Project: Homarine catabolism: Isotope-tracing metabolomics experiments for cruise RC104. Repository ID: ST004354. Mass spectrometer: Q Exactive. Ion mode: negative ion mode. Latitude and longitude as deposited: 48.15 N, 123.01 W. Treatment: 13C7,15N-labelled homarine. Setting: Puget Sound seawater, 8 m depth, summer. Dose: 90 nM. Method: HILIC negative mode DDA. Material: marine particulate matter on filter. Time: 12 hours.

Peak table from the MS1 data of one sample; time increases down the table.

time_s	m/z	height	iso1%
110	251.1286	1.4e4	-
110	297.1705	1.4e4	-
111	223.1335	5.9e4	-
111	197.0812	3.5e4	-
111	295.1548	2.6e4	-
111	505.1927	1.3e4	-
112	86.0235	7.0e4	-
112	133.0509	5.6e4	-
112	65.0132	5.3e4	-
112	110.0347	4.7e4	-
112	159.0065	4.1e4	-
112	122.0348	4.1e4	-
112	95.0238	3.8e4	-
112	147.0666	3.7e4	-
112	114.0184	3.2e4	-
112	138.0662	3.1e4	-
112	96.0554	2.8e4	-
112	65.9973	2.8e4	-
112	97.0394	2.7e4	-
112	76.9868	2.1e4	-
112	212.0255	1.9e4	-
112	123.0188	1.8e4	-
112	499.2541	1.6e4	-
112	177.0771	1.5e4	-
112	435.1868	1.5e4	-
114	68.0129	3.6e4	-
114	117.9275	3.1e4	-
114	66.0085	1.7e4	-
114	377.1602	1.4e4	-
115	365.1967	5.7e4	21
115	381.1918	2.6e4	-
115	139.0754	2.1e4	-
115	253.1078	1.8e4	-
115	277.1555	1.7e4	-
115	393.2282	1.5e4	-
115	159.0254	1.5e4	-
116	323.1862	3.6e4	-
116	121.0282	3.2e4	-
116	325.2020	2.4e4	-
116	209.1178	2.2e4	-
116	419.2074	1.6e4	-
116	239.1285	1.5e4	-
116	339.1810	1.4e4	-
118	225.0070	2.1e4	-
118	195.1021	1.7e4	-
118	291.1600	1.4e4	-
119	129.0910	8.6e4	-
119	242.1759	5.8e4	-
119	193.0136	2.3e4	-
119	201.1490	1.8e4	-
119	87.0074	1.3e4	-
121	141.0003	8.5e4	-
121	61.1148	8.3e4	-
121	181.0862	2.8e4	-
121	183.0114	1.8e4	-
121	225.0762	1.7e4	-
121	237.0765	1.4e4	-
122	130.0399	7.3e4	-
122	211.2807	4.5e4	-
122	137.0597	2.6e4	-
122	135.0665	2.1e4	-
122	199.1333	1.9e4	-
122	146.0349	1.6e4	-
122	133.0396	1.5e4	-
122	90.0085	1.5e4	-
123	243.1710	3.3e4	-
123	145.0860	2.2e4	-
123	329.1240	2.2e4	-
123	107.0368	1.5e4	-
124	135.0553	2.2e4	-
124	117.0909	2.1e4	-
126	61.0004	1.0e5	-
126	148.0506	6.4e4	-
126	131.0352	5.7e4	-
126	157.0510	5.2e4	-
126	107.0238	4.9e4	-
126	150.0663	4.8e4	-
126	171.0668	4.6e4	-
126	186.0777	4.1e4	-
126	116.0242	1.7e4	-
126	150.0299	1.5e4	-
126	98.0347	1.5e4	-
126	167.0341	1.4e4	-
126	237.1130	1.3e4	-
127	227.0921	5.5e4	-
127	212.1228	2.2e4	-
127	317.0909	1.6e4	-
127	212.0269	1.6e4	-
127	149.0962	1.5e4	-
129	171.1018	8.6e4	-
129	125.0596	4.5e4	-
129	193.1075	4.0e4	-
129	255.0873	3.2e4	-
129	105.0545	2.5e4	-
129	165.0184	2.1e4	-
129	167.0704	2.0e4	-
129	194.9051	1.9e4	-
129	136.0029	1.6e4	-
129	474.2854	1.4e4	-
129	213.0551	1.3e4	-
129	247.0044	1.3e4	-
129	197.0304	1.3e4	-
130	199.0065	3.3e4	-
130	197.1178	2.7e4	-
130	217.0417	1.8e4	-
130	74.0235	1.7e4	-
130	263.1399	1.5e4	-
130	261.1277	1.4e4	-
131	208.0149	1.1e5	-
131	179.0375	1.1e5	-
131	212.0325	1.4e4	-
131	169.0133	1.3e4	-
131	155.0339	1.3e4	-
133	229.1553	4.0e4	-
133	112.9844	3.4e4	-
133	375.1295	2.5e4	-
133	228.1601	2.4e4	-
134	154.0864	5.2e4	-
134	121.0283	4.3e4	-
134	61.0166	3.2e4	-
134	61.0031	1.7e4	-
134	127.0753	1.5e4	-
134	401.2402	1.4e4	-
134	61.0025	1.4e4	-
135	367.2124	3.7e4	-
135	129.0546	3.6e4	-
135	196.0245	1.6e4	-
136	171.0113	5.8e4	-
136	212.0179	4.0e4	-
136	163.0392	3.1e4	-
136	193.0500	2.0e4	-
136	239.0922	1.6e4	-
138	305.1241	5.7e4	-
138	287.1289	2.8e4	-
138	153.0183	1.8e4	-
139	189.1125	1.5e4	-
140	120.0555	1.1e5	-
140	130.0399	8.0e4	-
140	131.0352	7.9e4	-
140	163.0616	5.2e4	-
140	159.0662	5.0e4	-
140	124.0505	4.9e4	-
140	171.0670	4.7e4	-
140	241.0714	4.0e4	-
140	144.0557	3.6e4	-
140	212.1306	3.6e4	-
140	147.0662	3.4e4	-
140	177.0774	3.1e4	-
140	225.1605	3.0e4	-
140	149.0459	3.0e4	-
140	90.0085	2.4e4	-
140	223.0608	2.3e4	-
140	172.0620	2.1e4	-
140	135.0666	2.1e4	-
140	133.0396	2.0e4	-
140	107.0490	1.8e4	-
140	160.0507	1.8e4	-
140	164.0456	1.7e4	-
140	116.0242	1.7e4	-
140	87.0075	1.5e4	-
140	89.0132	1.4e4	-
140	127.0502	1.3e4	-
140	146.0350	1.3e4	-
140	300.1928	1.3e4	-
142	61.1148	9.0e4	-
142	131.0702	7.5e4	-
142	213.0431	4.5e4	-
142	243.0872	2.1e4	-
142	195.0657	2.0e4	-
142	214.1441	1.8e4	-
142	93.0000	1.7e4	-
142	74.9895	1.5e4	-
142	186.1128	1.3e4	-
143	245.1028	1.1e5	-
143	157.0860	7.2e4	-
143	173.1174	6.4e4	-
143	431.2436	5.6e4	-
143	199.1046	4.6e4	-
143	143.0703	4.4e4	-
143	149.0962	4.2e4	-
143	135.0441	4.1e4	-
143	297.1704	4.0e4	-
143	169.0860	3.7e4	-
143	185.0810	3.4e4	-
143	383.2075	3.3e4	-
143	139.0059	3.3e4	-
143	187.0605	3.2e4	-
143	127.0389	2.9e4	-
143	181.0862	2.8e4	-
143	61.0167	2.7e4	-
143	397.1863	2.6e4	-
143	398.2095	2.6e4	-
143	183.0657	2.5e4	-
143	169.0498	2.5e4	-
143	113.0596	2.4e4	-
143	137.0233	2.4e4	-
143	291.1084	2.4e4	-
143	417.2279	2.3e4	-
143	139.0390	2.3e4	-
143	151.0391	2.1e4	-
